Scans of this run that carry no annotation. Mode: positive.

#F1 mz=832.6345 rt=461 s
strong (>30%): 117.0913 832.6440
medium (5-30%): 99.0783 118.0952 138.0577 177.1127 178.0916 213.1175 234.1828 313.3285 333.1894 341.3033 357.1676 363.2291 364.1857 367.2354 369.1881 425.2342 441.2980 456.3240 466.3194 477.3456 521.2916 548.3690 563.3660 569.3303 606.3080 639.4513 649.4344 672.4632 687.4812 704.5132 730.4156 788.0238 815.5969 816.6115

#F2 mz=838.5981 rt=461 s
strong (>30%): 838.5919
medium (5-30%): 131.0679 157.1228 175.1277 179.1029 187.1101 213.1170 228.1220 291.2130 331.1904 389.1898 391.1590 415.2886 434.3420 438.3890 451.9286 467.2871 467.3607 469.3256 509.3477 523.3555 564.3848 583.9589 587.3103 605.3778 679.4521 722.3767 733.4706 743.5056 751.4887 769.4550 823.3329 834.4924 835.5276 835.6810 836.5400

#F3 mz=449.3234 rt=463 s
strong (>30%): 112.0812 115.0781 133.0871 141.0855 157.1006 177.1553 217.1965 239.2008 247.1725 261.0753 263.2042 276.2751 289.2318 307.1815 368.4394 389.1206 389.3441 391.3323 402.2379
medium (5-30%): 194.1907 368.2673 407.2534

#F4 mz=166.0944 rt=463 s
strong (>30%): 166.0976
medium (5-30%): 124.0552 124.0883 125.9823 149.0822

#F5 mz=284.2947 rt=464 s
strong (>30%): 112.1074 139.0943 139.1184 247.2347

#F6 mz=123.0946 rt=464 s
strong (>30%): 123.0899
medium (5-30%): 123.0404

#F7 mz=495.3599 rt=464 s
strong (>30%): 495.3625
medium (5-30%): 87.0452 166.0921 167.0745 183.0970 201.0861 257.1020 324.1783 381.2771 424.3102
weak (<5%): 221.1109 295.1384 345.2069 365.2109 415.3335 439.3203

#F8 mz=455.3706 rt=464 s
strong (>30%): 455.3658
medium (5-30%): 93.0675 95.0871 97.0928 145.1177 165.0926 191.1744 199.1383 217.2036 219.1669 239.2361 241.1880 251.1831 297.2688 313.2679 319.2585 361.3103 411.1997 439.2820 439.3468 453.3072 453.3461 453.3846
weak (<5%): 107.0823 413.2380 439.3984

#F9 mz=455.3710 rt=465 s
strong (>30%): 455.3748
medium (5-30%): 94.0779 95.0841 109.0983 143.1073 171.0082 209.1238 229.1450 239.0868 239.2334 249.0134 255.1200 362.1461 386.2330 402.3354 436.3905 437.3761 453.2303
weak (<5%): 269.2270

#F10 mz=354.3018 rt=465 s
strong (>30%): 331.3034 332.3018
medium (5-30%): 90.0434 99.0631 125.1400 131.0885 145.1007 174.1435 313.2906 314.2868 352.2935
weak (<5%): 93.0335 149.0977 171.1068 217.1946 243.2133 244.2141 247.2461 252.2840 254.2935 304.2840 310.1710 315.3077 329.2766 349.3193 349.9288 350.3320

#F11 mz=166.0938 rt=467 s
strong (>30%): 110.0678 123.0920 124.0899

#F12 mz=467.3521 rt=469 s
strong (>30%): 123.0754 151.1118 467.3570
medium (5-30%): 111.1093 122.1029 175.1424 187.1474 189.1268 201.1615 213.1600 219.1782 235.1599 243.0540 245.1525 249.1826 259.1161 263.1180 279.2561 283.2583 329.2800 333.2231 340.8113 357.2443 358.2652 367.2640 373.1559 377.2285 389.3490 407.3144 430.3045 433.2891 449.3170 449.3661 465.2455 465.3499
weak (<5%): 161.0798

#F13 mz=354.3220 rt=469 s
strong (>30%): 331.3019 332.3008 354.3193
medium (5-30%): 95.0177 98.0531 113.0779 131.0876 147.0835 149.1066 295.2852 313.2983 314.2971 333.3040
weak (<5%): 97.0436 109.1003 111.0796 117.0690 121.0701 129.0766 137.1382 139.1495 141.1058 144.0741 145.1003 179.1739 183.2117 187.1445 245.2330 252.1381 258.0654 267.2559 336.3061 349.3152 350.3133

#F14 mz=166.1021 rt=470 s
strong (>30%): 120.0806 124.0880 125.0793

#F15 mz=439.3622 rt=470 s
strong (>30%): 137.1331 149.1298 163.1495 176.1132 179.1757 199.1490 205.1917 209.0797 215.1779 235.1667 252.1199 255.2130 257.2289 259.1711 260.1263 281.1382 289.2122 291.1183 338.3083 378.3072 384.2267 397.3460 420.3652 437.3266
medium (5-30%): 140.0779

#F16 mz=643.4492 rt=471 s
strong (>30%): 213.1138 227.1286 369.1917 387.1988 455.3546 469.3608
medium (5-30%): 83.0834 126.0279 127.0706 139.0344 175.0907 194.0890 199.1028 239.2382 245.1328 251.1556 268.1391 273.0850 289.1283 307.2319 318.1811 347.2405 355.2425 367.2242 387.3369 388.2231 391.3129 451.3438 483.3490 551.1160 623.4480 625.4332 625.4763 627.4594 640.4495 641.4514

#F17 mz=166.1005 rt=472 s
strong (>30%): 166.0972
medium (5-30%): 123.0749 124.0824 125.0709

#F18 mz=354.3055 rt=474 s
strong (>30%): 331.3044 332.3042
medium (5-30%): 95.0149 101.0418 113.0798 117.0722 119.0746 131.0834 132.0920 153.1661 211.2490 313.2954 349.3148
weak (<5%): 98.0467 121.0659 127.0966 147.0853 171.1163 275.2534 282.0511 285.2655 297.1601 302.1436 313.2220 315.2942 335.3376 339.2785

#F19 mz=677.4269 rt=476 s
strong (>30%): 677.4188
medium (5-30%): 115.0673 126.9526 140.0751 174.1009 179.0754 197.0773 201.1260 213.1059 227.1293 232.1111 249.1239 252.1335 262.1790 303.1835 355.0961 365.1992 381.1711 381.3143 404.3207 423.1827 425.1939 425.3418 438.3338 493.3159 503.3239 504.3403 590.3876 663.5001 675.4482
weak (<5%): 148.0493 231.1336 279.1258 364.2530 383.2112 674.4609

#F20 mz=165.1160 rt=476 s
strong (>30%): 124.0860 125.0327
medium (5-30%): 151.0122

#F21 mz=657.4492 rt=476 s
strong (>30%): 189.1070 213.1128 227.1204 383.2130 401.2238 483.3565
medium (5-30%): 95.0922 126.0656 157.0780 185.1535 187.1282 191.0837 214.1089 271.2391 333.1570 360.2205 372.2502 384.2047 402.1905 403.2098 423.3666 447.3457 453.3593 466.3596 467.3384 469.3497 470.3503 470.3690 482.3256 484.3666 533.3223 623.4757 639.4531 641.4858 655.4336 657.4564

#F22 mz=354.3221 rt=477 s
strong (>30%): 331.3027 354.3182
medium (5-30%): 117.0703 118.0703 131.0899 295.2849 313.2955 332.3053 349.3117
weak (<5%): 113.0769 120.0493 121.0639 135.0828 145.0898 165.0921 197.1765 220.1790 225.2606 230.1438 238.2142 247.2428 258.2289 293.2683 314.2924 315.2965 319.2040 339.3344

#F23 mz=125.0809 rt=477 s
strong (>30%): 124.0866 125.0815

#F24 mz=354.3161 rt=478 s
strong (>30%): 331.2999 354.3163
medium (5-30%): 97.0434 131.0909 143.0842 157.1056 313.2938 314.2916 332.3000 349.3129
weak (<5%): 84.0857 85.0447 85.0645 89.0430 93.0424 100.0620 102.0433 111.0602 113.0793 114.0775 123.1153 129.1073 147.0804 148.0956 149.0988 203.1768 212.0516 219.1854 257.2388 269.2249 295.2850 315.3138 319.3073

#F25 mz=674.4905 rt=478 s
strong (>30%): 201.1514 213.1058 227.1299 383.1976 384.2087 401.2212 469.3519 483.3682
medium (5-30%): 89.0542 133.0851 148.1186 157.0793 171.0976 214.1116 227.0535 228.1232 245.1338 252.2003 261.1364 275.1420 281.1956 313.2828 363.2300 375.2168 402.2119 403.3307 421.2233 465.3334 473.3943 507.3617 530.4837 637.4838 639.4371 640.4480 658.4576 659.4769

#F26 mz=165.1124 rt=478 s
strong (>30%): 124.0878 165.1105

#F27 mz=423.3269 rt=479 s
strong (>30%): 423.3232
medium (5-30%): 137.1342 138.1332 164.1535 183.1074 188.0682 189.1677 195.0582 199.1419 205.1616 218.1970 231.1790 245.2307 276.0885 321.3186 322.2936 365.3345 387.3279 407.3802 421.2167 421.3302 421.3695
weak (<5%): 153.1567

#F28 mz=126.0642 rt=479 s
strong (>30%): 125.0683 125.0842 126.0659
medium (5-30%): 125.0239 126.0977

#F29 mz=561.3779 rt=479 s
strong (>30%): 561.3758
medium (5-30%): 115.0371 197.1545 201.0914 242.1459 245.1820 249.1037 259.1238 269.1481 281.1750 355.9420 423.3557 443.3585 559.4111
weak (<5%): 213.1768 235.1428 250.1811 322.3885 341.3144 349.2604 428.3742 507.2466 525.2807 559.1303 559.5198

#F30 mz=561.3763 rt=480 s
strong (>30%): 561.3750
medium (5-30%): 79.0531 162.1246 175.1416 217.1986 221.0760 227.1291 233.1236 413.2163
weak (<5%): 173.0701 249.1037 261.1653 265.0847 289.1456 313.2712 323.2455 349.2351 372.9083 477.3705 481.3802 524.3641 559.4072 559.5236

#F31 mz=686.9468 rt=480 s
strong (>30%): 683.9722 684.9673 686.9521
medium (5-30%): 89.0607 99.0755 117.0867 125.0691 133.0882 144.0741 151.1076 157.0825 177.1094 188.0959 199.0897 208.1301 213.1171 221.1383 283.1782 313.2669 331.1608 369.2230 377.2152 385.2545 442.2727 471.3394 481.3772 483.3667 527.3971 588.4108 675.9595 684.4711 685.0170

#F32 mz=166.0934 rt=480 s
strong (>30%): 166.0965
medium (5-30%): 85.0439 124.0872 125.0615 126.0819

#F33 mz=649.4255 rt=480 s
strong (>30%): 649.4285
medium (5-30%): 111.0641 153.0941 167.0679 195.1280 205.1486 221.1304 231.1517 233.0691 251.1721 263.1285 267.1619 283.1832 284.8044 287.2059 291.2095 302.9533 309.1624 327.2070 342.3386 355.2012 373.2212 377.2237 384.3769 385.3739 398.2711 427.3432 465.3485 484.2259 491.3401 501.3359 505.3480 524.8358 561.3647 612.4265 647.4404

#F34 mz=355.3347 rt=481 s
strong (>30%): 331.3032 332.3046
medium (5-30%): 95.0197 97.0980 117.0751 313.2932 314.2930 330.2944 333.3002 349.3113
weak (<5%): 87.0245 89.0414 101.0386 131.0903 147.0820 230.1383 315.2800 317.2819 329.2943 353.1548 353.2777

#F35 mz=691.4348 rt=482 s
strong (>30%): 691.4356
medium (5-30%): 435.1991 689.4344 689.4709
weak (<5%): 125.0949 132.0976 133.0840 151.0821 165.1109 171.0975 191.0703 194.0990 208.1098 209.0748 224.1278 227.1299 233.1745 234.0710 245.1308 261.1451 285.1358 306.1231 311.2933 339.2128 349.2162 361.2288 389.2042 415.2169 461.3401 481.3568 487.3264 495.3639 505.3472 534.3798 637.4808 677.4801

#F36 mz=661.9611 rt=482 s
strong (>30%): 89.0602 133.0846 177.1109 210.1134 333.1853 341.3450 653.4450 659.4515 661.9597
medium (5-30%): 103.0740 113.0654 144.0745 155.0972 163.0428 168.0379 221.1379 240.1493 253.2986 283.1794 289.1617 291.1628 313.2773 321.2250 327.2112 347.2208 377.2155 457.3178 466.2631 469.3426 476.3472 479.3233 527.3160 601.0442 653.9683 660.2779 660.4591

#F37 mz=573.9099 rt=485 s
strong (>30%): 89.0607 133.0853 177.1135 565.8935 573.9091
medium (5-30%): 94.0667 113.1372 117.0925 175.0934 195.1225 221.1414 232.1275 254.1465 341.3413 376.1954 377.2244 378.2158 421.2407 439.2493 456.3348 515.3568 525.3088 562.9367 565.9299 569.3304 571.4171

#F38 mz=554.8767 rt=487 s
strong (>30%): 133.0877 177.1160 552.3930 552.8835 554.8839
medium (5-30%): 85.1072 89.0589 113.0731 134.1006 175.0998 189.0445 200.1071 213.0728 221.1273 223.1832 239.1537 241.1510 283.0500 288.1530 295.2035 307.0948 309.1918 347.1689 358.7399 378.2174 419.2372 421.2371 477.5068 529.3683 544.2150 544.8626 551.8810 553.2816

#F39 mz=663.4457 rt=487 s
strong (>30%): 661.4414 663.4510
medium (5-30%): 85.0982 95.0868 99.0398 127.0858 144.0735 157.1224 175.1355 177.1612 213.0838 249.1362 251.1232 257.1813 271.1600 273.1334 281.2174 283.1784 291.1585 305.2060 309.2731 347.2168 363.2052 409.2324 438.3768 439.3784 440.3951 474.3347 484.3657 491.3738 519.3453 563.3308 607.4132 643.5866 647.4794 661.5165

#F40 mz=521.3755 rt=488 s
strong (>30%): 381.3281 521.3819
medium (5-30%): 89.0572 124.1161 133.0829 137.1287 177.1138 195.1216 209.1163 237.1481 245.1287 251.1292 253.1422 267.1842 298.3453 325.0905 330.3058 377.2217 377.2918 385.3642 392.2169 418.2347 421.2398 443.2451 457.3105 471.3473 483.3887 519.3541 519.4047
weak (<5%): 290.7560 296.1366 354.2637 513.3708

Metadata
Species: Homo sapiens
Mass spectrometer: maXis
Preparation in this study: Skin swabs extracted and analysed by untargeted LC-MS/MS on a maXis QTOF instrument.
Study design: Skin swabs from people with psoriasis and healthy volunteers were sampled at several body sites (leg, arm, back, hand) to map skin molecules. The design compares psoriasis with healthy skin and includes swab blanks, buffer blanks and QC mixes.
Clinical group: healthy
Material: skin swab
Data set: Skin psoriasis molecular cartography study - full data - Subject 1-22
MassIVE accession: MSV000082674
